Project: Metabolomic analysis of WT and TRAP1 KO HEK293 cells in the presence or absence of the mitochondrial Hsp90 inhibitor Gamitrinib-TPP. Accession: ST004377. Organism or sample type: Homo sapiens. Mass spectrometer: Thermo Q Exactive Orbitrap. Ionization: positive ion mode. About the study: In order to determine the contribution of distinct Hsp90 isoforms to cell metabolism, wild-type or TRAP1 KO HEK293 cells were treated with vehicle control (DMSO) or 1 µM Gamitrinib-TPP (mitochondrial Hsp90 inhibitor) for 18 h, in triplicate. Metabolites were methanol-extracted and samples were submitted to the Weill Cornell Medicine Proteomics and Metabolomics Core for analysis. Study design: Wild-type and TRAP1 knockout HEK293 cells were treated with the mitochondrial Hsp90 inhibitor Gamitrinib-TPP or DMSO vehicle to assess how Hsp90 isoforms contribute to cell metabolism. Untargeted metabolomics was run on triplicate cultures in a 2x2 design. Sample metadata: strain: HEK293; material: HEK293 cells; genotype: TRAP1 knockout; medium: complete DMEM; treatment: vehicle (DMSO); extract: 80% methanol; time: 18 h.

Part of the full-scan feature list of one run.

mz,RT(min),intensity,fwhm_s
251.036,10.58,1.6e6,13
523.047,10.58,8.5e5,11
264.107,10.58,4.3e5,6
349.117,10.58,4.2e5,8
180.086,10.58,3.4e5,8
132.065,10.58,2.5e5,12
162.076,10.58,2.5e5,6
167.048,10.60,2.6e6,15
143.049,10.60,1.4e6,15
380.112,10.60,6.7e5,13
234.097,10.60,3.1e5,9
147.065,10.62,7.1e5,7
130.041,10.62,3.0e5,11
444.056,10.62,3.0e5,18
127.021,10.62,2.9e5,15
785.077,10.62,2.7e5,9
130.044,10.64,1.9e6,6
338.049,10.64,7.6e5,18
251.123,10.64,5.4e5,14
147.055,10.64,4.4e5,19
266.115,10.64,3.6e5,34
545.029,10.64,3.1e5,15
714.064,10.64,2.9e5,14
102.055,10.66,6.8e5,21
446.053,10.66,3.5e5,16
342.044,10.66,2.9e5,15
448.050,10.66,2.5e5,13
101.071,10.68,4.0e6,9
177.043,10.68,3.3e5,19
441.996,10.68,2.4e5,20
147.076,10.70,8.5e8,19
130.050,10.70,3.4e8,19
171.076,10.70,2.3e7,20
84.044,10.70,7.5e6,11
148.073,10.70,6.6e6,19
713.066,10.70,3.0e6,18
711.069,10.70,2.7e6,18
715.063,10.70,2.7e6,16
265.111,10.70,2.5e6,37
340.047,10.70,6.5e5,18
